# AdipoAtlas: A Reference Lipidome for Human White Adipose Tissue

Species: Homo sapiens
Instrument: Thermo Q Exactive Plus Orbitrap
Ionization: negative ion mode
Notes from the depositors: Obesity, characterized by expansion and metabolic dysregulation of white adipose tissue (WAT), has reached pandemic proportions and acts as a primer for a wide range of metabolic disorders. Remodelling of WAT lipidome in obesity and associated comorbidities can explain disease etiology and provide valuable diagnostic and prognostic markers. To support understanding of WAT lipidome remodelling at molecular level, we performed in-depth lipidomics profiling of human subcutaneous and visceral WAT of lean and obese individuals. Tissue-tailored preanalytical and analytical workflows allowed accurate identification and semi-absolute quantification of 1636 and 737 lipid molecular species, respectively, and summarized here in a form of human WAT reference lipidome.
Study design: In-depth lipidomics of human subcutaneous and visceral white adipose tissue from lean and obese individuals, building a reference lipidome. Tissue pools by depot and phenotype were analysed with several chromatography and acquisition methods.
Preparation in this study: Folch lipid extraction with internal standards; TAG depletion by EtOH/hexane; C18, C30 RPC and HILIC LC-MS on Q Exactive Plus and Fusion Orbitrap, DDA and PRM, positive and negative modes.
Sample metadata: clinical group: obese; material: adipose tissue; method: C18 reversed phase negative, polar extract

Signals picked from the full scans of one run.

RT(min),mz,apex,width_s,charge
0.97,461.881,6.2e4,4,-
0.97,313.880,6.2e4,4,-
0.97,1015.771,5.7e4,3,1
0.97,370.926,5.2e4,4,-
0.97,248.003,5.1e4,4,-
0.97,764.770,4.9e4,5,-
0.97,270.751,4.9e4,5,-
0.97,743.823,4.8e4,8,-
0.97,257.919,4.6e4,5,-
0.97,1112.738,4.6e4,6,-
0.97,131.950,4.1e4,7,-
0.97,294.983,3.6e4,10,-
0.98,646.856,1.2e6,5,1
0.98,724.872,1.0e6,9,1
0.98,224.803,8.5e5,4,-
0.98,714.843,8.2e5,5,1
0.98,126.905,6.9e5,6,-
0.98,792.860,6.7e5,10,1
0.98,333.938,6.4e5,5,-
0.98,782.831,5.1e5,6,1
0.98,197.963,4.7e5,5,-
0.98,636.827,4.3e5,4,-
0.98,434.862,4.3e5,4,-
0.98,366.874,4.2e5,5,-
0.98,213.964,4.0e5,9,-
0.98,860.847,3.7e5,11,-
0.98,469.913,3.4e5,5,-
0.98,537.900,3.2e5,4,-
0.98,226.801,3.0e5,6,-
0.98,704.814,3.0e5,4,-
0.98,203.019,2.9e5,9,-
0.98,157.872,2.1e5,3,-
0.98,706.811,1.9e5,5,-
0.98,986.793,1.8e5,8,-
0.98,595.859,1.5e5,4,-
0.98,459.884,1.4e5,4,-
0.98,894.841,1.3e5,9,-
0.98,816.824,1.3e5,6,1
0.98,753.851,1.3e5,10,1
0.98,325.906,1.2e5,5,-
0.98,146.906,1.2e5,5,-
0.98,132.049,1.2e5,7,-
0.98,884.812,1.1e5,5,1
0.98,232.897,1.1e5,5,-
0.98,957.814,9.2e4,10,-
0.98,166.964,8.5e4,4,-
0.98,110.976,8.1e4,5,-
0.98,846.802,7.7e4,5,-
0.98,140.968,7.4e4,6,-
0.98,179.056,7.2e4,11,-
0.98,962.828,7.2e4,10,-
0.98,143.035,7.2e4,14,-
0.98,749.836,7.0e4,7,-
0.98,504.846,6.8e4,5,-
0.98,663.846,6.7e4,6,-
0.98,1190.754,6.6e4,9,-
0.98,215.959,6.2e4,6,-
0.98,393.893,6.1e4,6,-
0.98,290.855,6.1e4,4,-
0.98,584.918,5.9e4,7,-
0.98,163.043,5.8e4,11,-
0.98,220.907,5.5e4,5,-
0.98,174.898,5.2e4,3,-
0.98,148.980,5.0e4,6,-
0.98,260.977,5.0e4,5,-
0.98,529.868,5.0e4,3,-
0.98,155.035,4.8e4,10,-
0.98,652.905,4.6e4,3,-
0.98,154.996,4.0e4,3,-
0.98,319.101,3.7e4,8,-
0.98,155.874,4.4e5,7,-
0.98,928.835,2.5e5,11,1
0.98,605.888,2.3e5,6,-
0.98,267.073,1.9e5,11,-
0.98,151.026,1.8e5,12,-
0.98,312.968,1.4e5,6,-
0.98,1054.780,1.4e5,8,-
0.98,228.799,1.2e5,6,-
0.98,821.839,1.2e5,10,1
0.98,148.904,1.2e5,5,-
0.98,163.088,1.1e5,5,-
0.98,211.018,1.1e5,9,-
0.98,673.875,1.1e5,5,-
0.98,332.922,1.0e5,5,-
0.98,536.884,9.9e4,7,-
0.98,157.871,9.2e4,9,-
0.98,124.991,8.6e4,5,-
0.98,400.909,8.4e4,6,-
0.98,685.864,7.7e4,10,-
0.98,991.806,7.7e4,6,-
0.98,196.011,7.0e4,4,-
0.98,741.862,6.8e4,6,-
0.98,192.990,6.8e4,5,-
0.98,159.869,6.7e4,8,-
0.98,316.739,5.8e4,4,-
0.98,224.039,5.8e4,5,-
0.98,978.760,5.6e4,5,-
0.98,811.810,5.6e4,7,-
0.98,103.976,5.6e4,6,-
0.98,880.796,5.5e4,8,-
0.98,350.945,4.8e4,12,-
0.98,264.934,4.3e4,8,-
0.98,194.892,3.8e4,7,-
0.99,176.993,4.4e5,7,-
0.99,271.006,2.0e5,7,-
0.99,198.075,1.5e5,8,-
0.99,855.833,1.4e5,9,1
0.99,232.059,1.4e5,10,-
0.99,380.955,1.2e5,6,-
0.99,254.917,8.6e4,9,-
0.99,196.023,8.3e4,6,-
0.99,163.061,8.2e4,10,-
0.99,604.872,7.6e4,12,-
0.99,920.804,6.2e4,6,-
0.99,339.166,5.8e4,10,-
0.99,180.066,5.7e4,11,-
0.99,1021.785,5.6e4,7,-
0.99,788.346,5.4e4,7,-
0.99,890.825,5.3e4,10,-
0.99,297.928,5.1e4,6,-
0.99,168.989,4.9e4,7,-
0.99,148.044,4.7e4,8,-
0.99,1156.759,4.3e4,5,-
0.99,1258.740,4.3e4,5,-
0.99,368.034,4.3e4,6,-
0.99,953.798,4.2e4,9,-
0.99,282.958,4.0e4,7,-
0.99,827.355,3.9e4,11,-
1.00,111.020,4.0e5,11,-
1.00,164.071,2.6e5,11,-
1.00,128.035,1.8e5,11,-
1.00,130.087,1.3e5,12,-
1.00,826.854,1.2e5,10,-
1.00,251.113,1.1e5,10,-
1.00,244.981,9.8e4,6,-
1.00,374.221,8.7e4,13,-
1.00,690.879,8.1e4,11,-
1.00,316.959,7.9e4,9,-
1.00,248.951,6.8e4,9,-
1.00,245.936,5.2e4,6,-
1.00,275.075,4.8e4,7,-
1.00,363.127,4.4e4,3,-
1.00,856.334,4.2e4,6,-
1.00,793.361,3.9e4,7,-
1.01,274.962,1.6e5,12,-
1.01,171.027,1.3e5,8,-
1.01,142.996,1.2e5,6,-
1.01,295.140,9.0e4,11,-
1.01,174.898,8.9e4,4,-
1.01,198.049,8.6e4,9,-
1.01,210.884,5.4e4,7,-
1.01,861.348,4.8e4,10,2
1.01,231.048,4.6e4,5,-
1.01,102.902,4.2e4,8,-
1.01,138.056,3.9e4,12,-
1.01,125.024,3.9e4,51,-
1.02,109.006,1.2e6,8,-
1.02,157.012,9.3e5,9,-
1.02,229.941,8.3e5,10,1
1.02,226.995,2.5e5,11,-
1.02,292.987,2.1e5,11,-
1.02,384.250,1.6e5,11,1
1.02,112.988,1.6e5,6,-
1.02,224.999,1.5e5,9,-
1.02,758.866,1.5e5,9,-
1.02,428.961,1.4e5,14,-
1.02,889.826,1.2e5,7,-
1.02,246.950,1.1e5,9,-
1.02,444.094,1.0e5,6,-
1.02,1064.809,9.5e4,11,-
1.02,923.820,8.6e4,9,-
1.02,1030.815,7.3e4,7,-
1.02,446.092,6.6e4,7,-
1.02,672.859,6.1e4,5,-
1.02,139.897,5.9e4,7,-
1.02,179.057,5.5e4,9,-
1.02,1127.780,5.4e4,9,-
1.02,187.061,5.2e4,13,-
1.02,383.192,4.6e4,7,-
1.02,895.342,3.8e4,6,-
1.03,172.900,2.2e5,9,-
1.03,360.974,1.9e5,14,-
1.03,996.821,1.7e5,10,-
1.03,207.087,1.3e5,10,-
1.03,157.050,1.2e5,16,-
1.03,215.054,9.5e4,10,-
1.03,195.066,9.0e4,9,-
1.03,497.334,8.6e4,12,-
1.03,1132.796,8.2e4,10,-
1.03,213.038,8.1e4,9,-
1.03,197.043,8.1e4,9,-
1.03,487.305,6.7e4,8,-
1.03,276.955,6.6e4,5,-
1.03,309.057,6.2e4,6,-
1.03,214.019,5.8e4,8,-
1.03,183.027,5.5e4,10,-
1.03,219.087,5.0e4,8,-
1.03,277.908,5.0e4,8,-
1.03,278.953,4.2e4,7,-
1.03,754.353,3.5e4,4,-
1.04,146.983,1.1e5,6,-
1.04,187.022,7.4e4,5,-
1.04,169.050,6.4e4,18,-
1.04,1200.783,6.1e4,8,-
1.04,289.068,4.1e4,6,-
1.04,231.087,3.6e4,10,-
1.04,174.899,8.2e4,5,-
1.04,138.913,5.1e4,10,-
1.04,1098.802,4.1e4,5,-
1.05,241.069,2.3e5,9,-
1.05,112.988,2.2e5,8,-
1.05,227.054,5.3e4,11,-
1.05,216.031,4.0e4,4,-
1.06,119.035,1.1e5,10,-
1.06,116.072,4.4e4,5,-
1.06,234.928,4.0e4,8,-
1.07,204.124,3.7e5,13,1
1.07,232.929,9.8e4,11,-
1.07,174.002,6.6e4,11,-
1.07,181.051,5.1e4,12,-
1.07,203.083,5.1e4,10,-
1.07,176.896,3.8e4,6,-
1.08,145.050,1.7e5,14,-
1.08,208.918,7.7e4,8,-
1.08,112.990,4.6e4,4,-
1.08,153.056,3.6e4,18,-
1.09,183.066,7.5e4,17,-
1.09,189.077,7.0e4,13,-
1.09,230.958,5.7e4,7,-
1.09,402.178,4.4e4,11,-
1.10,173.082,1.1e6,12,-
1.10,213.015,5.0e5,9,-
1.10,129.056,4.1e5,17,-
1.10,215.092,1.5e5,15,-
1.10,228.960,9.9e4,9,-
1.10,203.092,8.8e4,15,-
1.10,346.196,7.9e4,10,-
1.10,185.043,7.4e4,10,-
1.10,131.061,6.6e4,10,-
1.10,271.166,6.4e4,13,-
1.10,189.057,6.3e4,9,-
1.10,133.051,5.8e4,11,-
1.10,260.069,5.0e4,10,-
1.10,241.125,4.1e4,12,-
1.10,229.069,3.8e4,9,-
1.10,554.908,3.8e4,6,-
1.11,115.040,3.6e5,17,-
1.11,147.066,3.4e5,12,1
1.11,115.021,7.4e4,11,-
1.11,253.069,6.1e4,10,-
1.11,111.045,5.5e4,15,-
1.11,306.880,5.2e4,5,-
1.11,154.062,4.4e4,12,-
1.11,146.025,3.9e4,17,-
1.11,352.868,3.7e4,5,-
1.11,103.040,1.9e5,14,-
1.11,195.066,7.8e4,7,-
1.11,158.082,7.1e4,11,-
1.11,141.056,4.8e4,19,-
1.11,768.898,3.9e4,8,-
1.11,304.881,3.6e4,5,-
1.12,196.025,7.1e5,8,1
1.12,159.066,1.8e5,14,-
1.12,264.927,1.5e5,10,-
1.12,496.949,1.1e5,14,-
1.12,174.085,1.0e5,12,-
1.12,155.071,1.0e5,17,-
1.12,201.077,9.8e4,13,-
1.12,171.947,9.8e4,12,-
1.12,229.108,9.5e4,11,-
1.12,632.924,9.5e4,11,-
1.12,206.082,6.7e4,11,-
1.12,257.103,5.9e4,12,-
1.12,700.912,5.7e4,8,-
1.12,227.092,5.4e4,5,-
1.12,125.061,4.8e4,16,-
1.12,186.113,4.5e4,15,-
1.12,109.029,3.8e4,32,-
1.13,260.932,1.1e6,11,1
1.13,117.056,3.0e5,13,1
1.13,185.082,2.7e5,18,1
1.13,161.082,1.9e5,13,-
1.13,217.108,1.5e5,15,-
1.13,564.936,1.0e5,12,-
1.13,243.124,1.0e5,15,-
1.13,172.098,9.8e4,9,-
1.13,127.040,9.6e4,19,-
1.13,255.085,8.5e4,11,-
1.13,734.828,6.1e4,10,-
1.13,151.984,5.6e4,12,-
1.13,241.108,5.3e4,13,-
1.13,264.012,4.4e4,4,-
1.13,127.076,4.3e4,20,-
1.13,261.134,4.0e4,17,-
1.13,165.029,3.6e4,9,-
1.13,802.816,3.5e4,9,-
1.14,186.077,1.6e5,9,-
1.14,135.045,7.9e4,10,-
1.14,272.959,5.2e4,11,-
1.15,245.139,8.2e4,12,-
1.15,392.990,3.5e4,7,-
1.16,151.040,1.9e5,13,-
1.16,171.066,1.7e5,15,-
1.16,167.071,1.3e5,11,-
1.16,236.078,1.2e5,10,-
1.16,666.841,9.4e4,9,-
1.16,220.101,8.2e4,10,-
1.16,183.005,5.1e4,17,-
1.16,193.087,4.5e4,13,-
1.16,139.076,3.7e4,12,-
1.16,273.134,3.6e4,16,-
1.17,163.033,9.8e5,9,1
1.17,388.996,7.5e5,7,1
1.17,121.029,7.3e5,18,-
1.17,143.071,3.3e5,15,1
1.17,199.097,2.1e5,13,-
1.17,226.971,1.8e5,11,1
1.17,180.016,1.7e5,9,-
1.17,198.041,1.4e5,12,-
1.17,199.059,9.3e4,11,-
1.17,197.082,7.3e4,17,-
1.17,362.941,7.2e4,21,-
1.17,650.868,5.8e4,9,-
1.17,259.119,5.5e4,12,-
1.17,113.061,5.2e4,19,-
1.17,243.085,3.7e4,10,-
1.17,178.978,1.2e6,5,-
1.17,187.097,8.7e5,11,-
1.17,177.049,9.3e4,9,-
1.17,144.045,8.7e4,9,-
1.17,188.111,6.8e4,10,-
1.17,193.090,5.2e4,11,-
1.18,131.071,7.3e5,11,1
1.18,325.059,1.9e5,7,1
1.18,137.024,1.4e5,15,-
1.18,530.866,1.3e5,17,-
1.18,598.853,1.2e5,9,-
1.18,582.881,8.0e4,10,-
1.18,123.081,3.6e4,8,-
1.18,392.911,3.6e4,11,-
1.19,394.891,7.9e5,12,1
1.19,514.893,1.3e5,9,-
1.19,446.906,1.1e5,11,-
1.19,231.124,8.9e4,14,-
1.19,392.895,5.7e4,7,-
1.19,262.958,4.9e4,8,-
1.19,450.918,4.5e4,6,-
1.19,386.981,4.1e4,7,-
1.19,718.856,3.6e4,8,-
1.19,214.145,3.5e4,8,-
1.19,209.082,3.5e4,12,-
1.20,207.060,1.0e5,8,-
1.20,188.101,8.4e4,11,-
1.20,365.888,4.5e4,16,-
1.21,322.904,4.6e4,10,-
1.22,407.208,5.4e4,10,-
1.23,201.113,3.0e5,13,-
1.23,175.097,2.7e5,11,1
1.23,270.961,1.3e5,10,-
1.23,211.097,9.4e4,18,-
1.23,219.060,8.2e4,9,-
1.23,252.073,6.0e4,10,-
1.23,219.124,4.6e4,10,-
1.23,157.087,2.7e5,15,-
1.23,165.068,1.4e5,12,-
1.23,179.028,4.8e4,13,-
1.23,189.017,4.2e4,9,-
1.24,183.103,2.8e5,11,1
1.24,189.113,2.3e5,10,-
1.24,213.113,1.2e5,14,-
1.24,391.942,1.0e5,8,-
1.24,241.145,8.9e4,15,-
1.24,181.087,7.6e4,12,-
1.24,257.139,6.1e4,17,-
1.24,437.198,5.1e4,12,-
1.24,393.940,5.0e4,7,-
1.24,241.108,3.9e4,3,-
1.24,422.957,3.9e4,8,-
1.25,228.160,7.1e4,8,-
1.26,255.124,4.4e4,15,-
1.26,194.987,3.6e4,9,-
1.27,138.020,6.6e5,10,1
1.27,159.103,4.4e5,23,-
1.27,225.113,1.1e5,13,1
1.27,168.030,6.7e4,12,-
1.27,239.129,5.9e4,17,-
1.28,209.039,2.7e5,9,-
1.28,215.129,1.0e5,16,-
1.28,203.129,9.6e4,13,-
1.28,188.933,9.3e4,148,-
1.28,122.033,6.8e4,16,-
1.28,209.085,6.8e4,7,-
1.28,360.828,6.6e4,7,-
1.28,193.050,6.3e4,10,-
1.28,197.118,5.1e4,19,-
1.28,320.953,4.6e4,9,-
1.29,213.074,1.5e5,8,-
1.29,227.129,1.1e5,15,-
1.29,369.174,5.4e4,11,-
1.29,358.831,4.8e4,6,-
